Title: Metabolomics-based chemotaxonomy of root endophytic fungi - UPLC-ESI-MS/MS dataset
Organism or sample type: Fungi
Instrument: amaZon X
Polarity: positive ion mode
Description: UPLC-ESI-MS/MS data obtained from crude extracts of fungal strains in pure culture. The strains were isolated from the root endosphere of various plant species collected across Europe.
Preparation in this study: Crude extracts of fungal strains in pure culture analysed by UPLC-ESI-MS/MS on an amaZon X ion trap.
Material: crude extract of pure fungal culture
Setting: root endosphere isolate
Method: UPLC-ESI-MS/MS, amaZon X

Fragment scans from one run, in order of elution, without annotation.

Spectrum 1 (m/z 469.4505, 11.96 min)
peak_mz,Relative intensity %
195.0875,3
311.3386,4
317.2076,32
318.2090,5
335.1891,73
336.2281,13
351.1107,3
368.4145,9
425.2664,100
426.2534,23
433.2283,13
434.2550,3
451.1992,38
452.2722,11

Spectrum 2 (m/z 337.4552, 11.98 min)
peak_mz,Relative intensity %
109.1061,39
121.0973,35
133.0912,17
135.1428,37
147.0242,14
151.1700,17
161.0943,34
163.1972,39
175.0132,16
177.1808,14
179.1934,17
189.1663,12
217.1253,14
227.0217,18
244.0406,14
245.1981,100
263.2011,100
264.1441,14
277.3183,18
281.0372,31
301.2279,29
319.2634,67

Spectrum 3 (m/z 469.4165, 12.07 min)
peak_mz,Relative intensity %
195.0770,6
297.0956,4
311.2715,6
317.1673,44
318.1575,4
335.1895,100
336.2289,23
337.1312,8
351.1933,4
369.1589,4
407.2834,5
420.2718,4
425.2516,96
426.2432,23
427.3211,6
433.1737,14
434.3081,4
435.2458,8
450.2899,7
451.2354,51
452.2239,17

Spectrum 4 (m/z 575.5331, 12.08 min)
peak_mz,Relative intensity %
331.3318,45
332.0338,43
369.3970,35
413.2276,55
431.3738,47
439.2545,36
473.0845,52
476.2035,42
477.1823,42
513.3900,52
532.1674,38
538.3419,50
540.3917,61
545.1770,40
546.2131,38
552.1799,42
556.2435,89
557.1492,35
557.3878,100
558.3094,60
559.0816,50
559.3989,56

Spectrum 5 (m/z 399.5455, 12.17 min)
peak_mz,Relative intensity %
139.0731,9
153.1665,7
170.8655,8
185.1165,11
191.0534,8
198.9913,17
217.0481,7
247.0531,9
269.1831,10
274.1781,8
287.0582,100
288.0192,22
299.0679,9
311.3049,24
322.9905,9
325.2407,8
345.2092,9
365.4101,9
380.1776,16
381.1833,9
383.2319,13
388.6783,18

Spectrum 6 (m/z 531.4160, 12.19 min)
peak_mz,Relative intensity %
218.0733,40
317.1606,100
323.7692,37
333.2968,40
371.3268,43
379.1062,39
389.0510,35
411.2716,34
432.9863,51
443.1457,59
445.2943,52
470.1519,46
471.2207,38
495.4526,46
496.3335,36
511.2700,43
512.2445,74
513.1611,53
513.3925,59
514.3180,84
515.3192,50
522.2550,51

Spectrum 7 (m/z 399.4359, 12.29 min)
peak_mz,Relative intensity %
114.0497,11
161.1631,15
201.9352,11
206.9640,11
257.1737,12
281.1465,13
285.2898,16
299.1989,15
304.2496,18
311.2454,22
312.0318,12
313.1880,14
352.0270,10
353.2865,11
354.1379,13
357.1646,22
368.2697,16
379.1184,21
379.3625,13
380.4320,42
381.2962,100
382.3132,22

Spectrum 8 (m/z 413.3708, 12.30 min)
peak_mz,Relative intensity %
159.1462,5
187.1064,3
201.1506,3
213.0836,4
227.1292,5
247.2453,4
255.1582,7
269.1178,4
273.2744,7
283.1873,3
285.1939,6
297.0753,3
299.1387,4
313.2913,3
339.3217,4
370.1228,12
376.3525,3
393.2746,7
394.2839,8
395.3341,100
396.2783,17
396.4226,5

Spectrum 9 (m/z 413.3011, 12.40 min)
peak_mz,Relative intensity %
187.2078,13
201.1166,12
216.1928,12
239.0460,13
251.0381,12
255.1845,15
261.1051,13
269.1657,21
297.2029,22
317.1621,37
366.1444,29
367.2978,12
370.0816,100
371.0441,16
375.1051,24
376.2146,16
377.1099,13
385.1931,21
389.8031,15
393.2775,54
394.2898,55
395.3845,92

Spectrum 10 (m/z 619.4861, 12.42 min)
peak_mz,Relative intensity %
601.2441,100
602.2141,42
603.2070,11

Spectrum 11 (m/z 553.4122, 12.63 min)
peak_mz,Relative intensity %
313.2984,6
327.1381,3
386.2205,52
386.7233,100
387.2196,44
387.6995,18
388.1242,3
388.7054,4
395.1780,3
419.1305,15
420.1785,4
421.2542,4
439.0403,3
440.1844,9
441.1479,13
442.1639,5
517.2416,6
534.2288,13
534.4609,3
535.3601,6
536.3511,8
537.3287,4

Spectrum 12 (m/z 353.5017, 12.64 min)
peak_mz,Relative intensity %
123.0520,17
147.0265,46
162.9749,15
177.0528,15
180.1783,32
181.1630,34
191.0751,17
211.0918,28
233.2468,30
252.9913,33
256.1782,31
271.9906,34
291.1783,17
296.2471,40
301.2779,50
317.3017,27
319.3267,40
332.9375,26
333.2217,100
334.1586,30
335.1576,44
336.2878,35

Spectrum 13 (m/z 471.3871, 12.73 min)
peak_mz,Relative intensity %
142.8925,44
160.0798,4
270.1834,4
301.1475,6
327.2333,4
339.2020,4
351.2970,43
356.9282,4
359.2093,4
370.2448,5
391.2649,100
392.2925,23
393.3195,9
410.1927,5
425.2232,9
426.2539,4
429.1671,9
430.0316,4
435.5020,4
436.3121,5
453.4172,7
466.7586,4

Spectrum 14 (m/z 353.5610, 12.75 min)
peak_mz,Relative intensity %
102.0697,33
149.9595,8
156.0255,10
265.2093,18
270.9302,16
282.3344,10
295.0925,9
299.2719,8
300.3016,9
306.0880,16
308.3742,10
310.2492,10
324.2149,10
326.2093,12
334.1445,100
335.2383,19
336.2071,11

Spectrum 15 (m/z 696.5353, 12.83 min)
peak_mz,Relative intensity %
240.0760,4
280.1098,15
308.1416,10
326.1446,6
336.0954,11
339.1995,3
394.1852,5
412.1756,7
422.2038,37
423.1973,8
453.3055,4
484.2431,4
497.2034,20
498.2011,4
525.2933,6
555.2800,4
582.2511,100
583.2612,36
584.2524,11
598.2561,8
639.3314,3

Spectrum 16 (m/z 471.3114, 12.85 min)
peak_mz,Relative intensity %
205.0181,20
223.0600,42
290.1471,18
299.1609,25
301.1550,23
313.2813,45
315.2548,20
317.1542,92
339.2714,30
371.2291,23
391.2797,42
410.2206,22
413.2961,22
424.1401,20
435.2074,35
439.0661,20
441.2260,17
451.2445,24
452.3605,90
453.3440,67
454.3905,100
455.3966,26

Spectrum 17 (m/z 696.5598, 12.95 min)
peak_mz,Relative intensity %
280.1064,17
308.1277,12
336.1283,15
394.2494,8
422.1788,49
423.1764,7
453.2410,10
497.2195,23
555.3046,6
582.2842,100
583.2413,44
584.2811,9
597.4144,6
598.3167,7
599.3190,6
639.1940,6
640.3076,6
661.3315,7
676.5646,8
677.3549,11
679.1161,6
694.5015,6

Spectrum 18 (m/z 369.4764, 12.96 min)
peak_mz,Relative intensity %
175.1037,48
190.1778,20
229.2015,37
238.0493,27
255.1915,26
271.0759,24
293.1514,39
308.2407,69
310.2511,28
323.0731,21
324.2592,30
325.2265,38
327.1292,30
338.3625,50
345.1371,24
345.7108,27
345.8728,22
347.2570,49
350.4119,20
351.1820,100
352.9518,24
353.1489,43

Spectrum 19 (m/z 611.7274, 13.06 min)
peak_mz,Relative intensity %
299.1701,100
300.1871,17
317.2056,7
335.2139,65
336.2101,15

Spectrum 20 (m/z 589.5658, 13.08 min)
peak_mz,Relative intensity %
179.9718,5
181.0532,5
235.0897,4
293.1747,8
293.9734,8
335.2084,9
405.2195,7
441.3060,6
455.3793,18
456.4025,4
457.2477,5
477.1644,4
529.2737,26
530.2899,15
531.3610,5
553.3585,100
554.4602,26
555.3359,8
570.3151,7
571.2155,4
571.4478,4
572.3713,4

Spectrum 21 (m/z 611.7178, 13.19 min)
peak_mz,Relative intensity %
299.1635,100
300.1487,17
317.1827,19
318.2772,6
319.2232,6
333.0749,8
335.1724,75
336.1803,19
463.1633,5
464.2627,21
592.8933,3
593.2903,6
595.4248,4
596.3829,4

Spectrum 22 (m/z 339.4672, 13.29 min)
peak_mz,Relative intensity %
124.9879,4
157.0557,4
171.0427,4
192.1472,4
195.1275,6
209.1388,3
213.1629,9
227.2015,5
233.2227,3
237.1849,4
241.2114,4
251.1400,4
255.1553,9
265.2276,4
269.1182,4
269.2838,3
279.2072,5
283.1581,10
303.3067,26
310.2173,4
321.2850,100
322.2297,6

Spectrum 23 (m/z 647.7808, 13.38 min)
peak_mz,Relative intensity %
473.2013,4
513.3864,15
514.2383,6
527.3730,13
566.1181,3
606.3430,4
611.4071,100
612.4045,27
613.3125,8

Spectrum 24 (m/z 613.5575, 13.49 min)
peak_mz,Relative intensity %
317.1810,11
335.2077,100
336.1778,16
337.1768,3

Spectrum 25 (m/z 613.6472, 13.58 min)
peak_mz,Relative intensity %
299.1656,50
300.0820,5
301.1989,50
302.1747,14
317.1763,12
319.1904,6
335.1904,100
336.1672,19
337.1778,31
338.0792,5

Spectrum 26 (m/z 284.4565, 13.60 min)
peak_mz,Relative intensity %
123.1156,5
129.0136,7
139.0197,5
141.0532,7
143.1823,9
165.1783,5
167.1699,5
171.1154,7
185.0941,10
199.0511,8
201.2093,7
209.1656,8
213.0749,9
227.1630,11
228.0922,7
243.8312,5
247.1462,21
248.1562,6
264.8242,5
265.2456,100
266.2530,8
267.2403,10

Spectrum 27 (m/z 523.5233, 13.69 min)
peak_mz,Relative intensity %
211.0181,51
266.2029,14
266.9945,24
270.1898,15
298.1513,13
321.1812,20
348.2440,14
365.1835,30
377.2509,15
378.2581,13
379.3459,17
394.2215,17
441.2477,14
449.3088,13
450.3452,15
463.2914,100
464.3123,33
465.3583,21
490.1614,16
504.3183,32
505.2511,23
506.3289,24

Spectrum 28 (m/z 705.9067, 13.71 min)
peak_mz,Relative intensity %
531.3597,4
553.3303,6
571.3805,65
572.3804,19
573.4005,5
633.2734,4
635.5547,3
667.4058,8
668.4725,11
669.4603,100
670.4675,34
671.4492,7
686.3969,5
687.4407,6
688.4676,5

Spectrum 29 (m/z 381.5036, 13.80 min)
peak_mz,Relative intensity %
109.1078,10
125.0560,21
154.9900,14
159.8657,41
167.1471,18
201.1472,32
203.1782,47
270.0826,10
284.0843,36
297.2095,17
301.2090,14
305.1765,11
307.2091,13
323.3342,15
325.1804,12
330.3967,20
339.0842,42
350.3654,17
353.2786,14
363.1292,33
363.2723,16
364.3433,100

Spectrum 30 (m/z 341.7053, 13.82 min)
peak_mz,Relative intensity %
109.1191,97
123.1042,56
135.0750,19
167.1174,36
178.8987,20
179.2307,16
240.1156,19
245.2096,18
267.0289,16
285.2269,100
285.8352,17
286.1581,19
293.0244,22
296.3671,16
303.7545,27
305.2596,16
310.0846,18
321.9406,17
323.1165,56
323.2706,32
325.3023,37
329.7717,17

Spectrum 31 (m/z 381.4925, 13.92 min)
peak_mz,Relative intensity %
135.1565,47
149.1146,30
163.1546,35
187.0625,28
195.0861,29
199.8753,67
206.9905,35
239.0841,30
254.1160,37
255.0718,31
269.1185,34
282.1851,29
282.9595,36
285.1476,32
287.1727,46
308.1469,33
311.6781,33
359.0312,35
362.1845,100
363.2737,93
364.1414,42
366.2311,28

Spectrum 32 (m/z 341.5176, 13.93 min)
peak_mz,Relative intensity %
111.1230,16
112.1213,20
123.0752,23
133.1383,23
143.1321,35
168.0530,17
185.0218,22
189.1434,27
197.0845,19
227.2108,17
235.1691,18
267.0594,44
272.8030,20
283.1780,18
285.2556,100
298.2092,17
312.3658,21
314.3462,45
322.1644,32
323.0496,35
325.1740,25
339.9594,26

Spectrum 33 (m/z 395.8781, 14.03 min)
peak_mz,Relative intensity %
215.1274,6
227.1092,6
237.1750,6
241.1359,10
251.1627,27
253.1608,11
269.1986,45
270.1884,11
271.1761,12
283.2580,7
293.2093,37
294.1780,9
307.2315,15
308.2330,6
311.1933,100
312.2130,28
325.1952,21
335.2659,9
337.2696,8
377.2823,97
378.2824,31
379.3361,6

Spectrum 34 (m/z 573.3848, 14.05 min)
peak_mz,Relative intensity %
235.0784,18
275.0755,14
276.2451,17
280.1750,28
314.9952,51
316.0380,38
317.1555,29
377.3689,15
459.2987,18
478.5228,14
500.8234,15
523.6785,15
538.4347,14
538.6643,24
539.4077,14
554.4351,17
555.2987,41
556.1947,24
556.5114,76
557.4285,100
564.7413,33
571.5861,20

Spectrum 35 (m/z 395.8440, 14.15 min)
peak_mz,Relative intensity %
201.0582,6
215.1210,5
227.0984,6
241.1656,13
251.1573,20
252.1653,9
255.0534,8
269.1675,29
270.1849,13
271.1427,7
283.2490,12
293.1700,31
297.1774,8
298.0890,6
307.2382,21
311.1982,85
312.1768,19
325.1822,23
335.2351,8
376.2770,7
377.2873,100
378.2801,30

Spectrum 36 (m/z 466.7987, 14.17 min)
peak_mz,Relative intensity %
214.2528,43
239.1394,45
242.2807,63
270.2741,100
283.1630,57
298.2534,39
341.1749,21
355.0534,31
371.1684,19
394.3156,14
407.4099,17
408.3561,35
411.2415,23
421.2946,36
432.3532,18
447.2665,59
448.2323,45
448.4501,34
449.3914,25
450.3641,31
456.6799,18
459.0963,14

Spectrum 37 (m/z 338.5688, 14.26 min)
peak_mz,Relative intensity %
106.0910,9
134.0934,100
135.0904,17
252.1170,7
256.1639,4
266.1672,22
267.1952,74
268.1110,9
282.1441,4
323.2598,5

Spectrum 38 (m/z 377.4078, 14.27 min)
peak_mz,Relative intensity %
158.0408,6
183.1025,19
185.1052,7
195.0243,8
197.0955,8
199.1194,6
209.1118,13
213.0942,7
223.1099,8
225.2122,8
227.1566,9
251.1331,33
252.1364,9
253.2092,21
283.2416,26
293.1602,100
294.1855,13
297.2062,6
307.1797,38
321.2010,7
335.3490,10
359.2293,8

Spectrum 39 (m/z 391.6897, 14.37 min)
peak_mz,Relative intensity %
113.1068,6
148.9696,100
149.9870,10
167.0113,21
259.9780,4
260.7759,9
279.0438,30

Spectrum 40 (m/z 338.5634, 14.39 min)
peak_mz,Relative intensity %
106.0051,7
118.0842,6
134.0468,100
135.1154,16
149.1121,6
170.0220,7
184.1620,11
198.2129,7
226.1118,15
247.2179,7
253.1102,9
256.1523,13
266.1722,26
267.1810,53
268.3329,25
280.1761,10
281.1620,8
282.1133,7
295.0524,6
296.2093,6
319.1299,13
321.2888,17

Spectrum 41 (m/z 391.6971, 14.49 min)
peak_mz,Relative intensity %
113.1169,7
148.9925,100
150.0073,7
166.9999,17
260.1805,4
260.7470,7
279.0460,34
280.0027,3

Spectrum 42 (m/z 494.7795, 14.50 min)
peak_mz,Relative intensity %
228.9839,4
265.2050,3
270.2872,100
271.2820,19
283.1231,3
284.2756,3
296.3172,4
298.3690,33
327.1703,3
337.1348,4
381.1309,5
393.1422,3
395.3701,7
396.3363,4
410.2719,3
434.2868,4
463.4199,4
475.3058,9
476.2755,5
477.3985,11
478.3584,10
483.9295,4

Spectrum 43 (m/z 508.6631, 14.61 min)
peak_mz,Relative intensity %
195.0756,17
221.0504,17
256.2342,47
267.0020,21
270.2875,81
271.3036,31
283.1099,39
284.3482,100
299.2892,23
354.2238,23
377.3007,18
381.1510,22
399.2677,26
410.1781,28
447.3430,20
465.3143,22
477.4231,17
489.3097,22
491.3428,91
492.4802,19
499.2835,28
499.8572,24

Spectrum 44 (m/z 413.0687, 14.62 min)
peak_mz,Relative intensity %
131.0663,17
161.0784,30
170.9934,18
172.1298,16
188.9843,22
217.1455,16
225.0017,16
231.1326,14
299.1321,54
301.0602,100
309.2318,25
311.1718,16
312.3864,16
320.2228,17
341.3664,16
354.2548,19
379.1895,13
393.2678,73
394.2827,35
395.2385,34
395.4878,19
396.3996,34

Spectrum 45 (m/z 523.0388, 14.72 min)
peak_mz,Relative intensity %
268.2971,5
270.2751,83
271.2498,15
296.1204,4
297.3290,4
298.3095,100
298.9608,5
299.3680,28
482.5410,3

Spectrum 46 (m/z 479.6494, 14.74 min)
peak_mz,Relative intensity %
156.0575,11
182.0842,10
184.1397,26
196.8000,13
197.1072,100
215.0778,60
216.1151,8
217.0533,11
218.1468,13
277.1537,8
278.2499,24
295.1367,12
339.0845,8
351.2101,8
363.9238,12
409.1271,14
435.2948,8
450.2406,16
460.3380,56
461.1633,8
462.4127,18
463.5217,12

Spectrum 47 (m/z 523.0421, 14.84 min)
peak_mz,Relative intensity %
266.2384,3
270.3308,86
271.2491,13
277.1869,4
296.2717,4
298.3158,100
299.3479,19
300.3008,6
321.1091,3
389.0964,5
419.2414,3
423.1353,5
463.3288,4
480.3687,4
503.3310,6
505.2493,5
505.5689,4
521.4547,4

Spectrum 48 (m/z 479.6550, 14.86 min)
peak_mz,Relative intensity %
145.0659,12
195.0341,13
197.0954,95
198.0674,24
217.2362,13
239.0694,17
241.1279,12
259.2261,24
260.1835,17
277.1543,43
311.0842,13
369.1490,12
369.3527,13
405.2557,73
406.2783,15
411.2246,13
435.3183,13
459.4026,89
460.4206,100
461.1546,14
461.4187,38
462.3465,21

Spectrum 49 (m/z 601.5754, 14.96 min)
peak_mz,Relative intensity %
316.1131,35
319.1157,41
321.1783,32
330.7093,37
354.0530,33
369.3657,29
372.2640,44
415.2158,34
429.2104,56
463.2167,32
472.1918,40
473.3031,30
502.1787,35
513.5767,100
515.3063,34
541.2412,39
555.4493,45
557.2135,53
582.4882,74
584.5790,48
585.4208,84
591.3970,71

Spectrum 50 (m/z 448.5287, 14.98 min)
peak_mz,Relative intensity %
195.1204,9
200.0184,9
206.0920,3
318.1967,100
319.1933,34
334.2296,5
336.2105,14
337.1979,8
403.3238,23
404.1929,4
415.2392,3
429.2750,16
430.3308,22
431.3433,9

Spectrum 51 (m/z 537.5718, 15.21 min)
peak_mz,Relative intensity %
195.0812,11
196.0542,4
197.0878,14
213.0614,8
233.1337,4
255.0963,100
256.0977,10
284.9908,3
401.3526,8
402.2825,4
409.2894,3
491.4160,5

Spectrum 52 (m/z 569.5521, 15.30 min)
peak_mz,Relative intensity %
213.1297,5
255.1205,32
256.1183,5
271.1089,27
312.1780,3
313.1738,100
314.1762,16

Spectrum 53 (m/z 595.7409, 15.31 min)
peak_mz,Relative intensity %
255.1262,29
256.1377,3
271.1658,20
313.1787,100
314.1812,14

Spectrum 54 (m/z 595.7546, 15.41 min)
peak_mz,Relative intensity %
213.1369,4
255.1153,27
271.1320,18
313.1505,100
314.1442,13

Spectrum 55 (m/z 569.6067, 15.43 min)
peak_mz,Relative intensity %
255.1502,31
271.1403,34
285.2587,5
300.2542,6
311.2618,5
312.2889,10
313.1581,100
314.1628,15
315.1427,5
327.1831,8
371.2023,18
485.2265,5
497.3570,9
499.3981,8
525.4022,5
527.4366,8
535.3657,19
550.3330,10
551.2874,9
552.4132,10
553.3953,9
560.8033,5

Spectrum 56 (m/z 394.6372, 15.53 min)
peak_mz,Relative intensity %
134.0726,100
135.0574,9
282.2187,10
322.2654,31
323.2445,35
324.2458,6

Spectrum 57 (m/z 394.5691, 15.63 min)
peak_mz,Relative intensity %
134.1082,79
135.0799,8
199.0502,8
211.0937,8
227.1240,5
249.0844,4
251.2133,6
252.1599,4
265.1636,4
267.1619,27
268.1554,100
269.1395,41
270.1760,7
282.1620,7
291.1561,5
309.1846,9
322.2722,19
323.2596,31
324.2503,10
335.2513,16
336.2366,9
375.3514,6

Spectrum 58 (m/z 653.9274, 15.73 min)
peak_mz,Relative intensity %
271.1340,9
313.1745,32
314.1635,9
329.1988,22
330.1978,3
371.2043,100
372.2152,16
373.1823,3

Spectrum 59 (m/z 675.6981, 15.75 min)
peak_mz,Relative intensity %
218.0363,35
323.2324,56
336.1452,89
337.2020,100
350.1780,25
437.1471,16
449.1934,26
509.3581,19
541.2969,47
545.3789,31
549.1982,18
563.2819,92
586.4501,15
587.3832,34
588.3657,16
612.3813,15
615.4613,23
616.4904,16
631.3315,32
637.4235,15
651.9291,15
658.3814,18

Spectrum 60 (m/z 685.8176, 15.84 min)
peak_mz,Relative intensity %
330.0845,6
371.1241,22
372.1158,7
387.2283,6
388.3029,4
389.1467,6
429.2379,100
430.2137,17
431.2094,6
433.1468,7
489.4220,5
515.2692,17
521.3657,9
539.3351,7
545.7734,5
567.3969,5
615.2751,5
616.5843,10
617.5219,4
640.3646,17
641.3640,10
675.9908,5
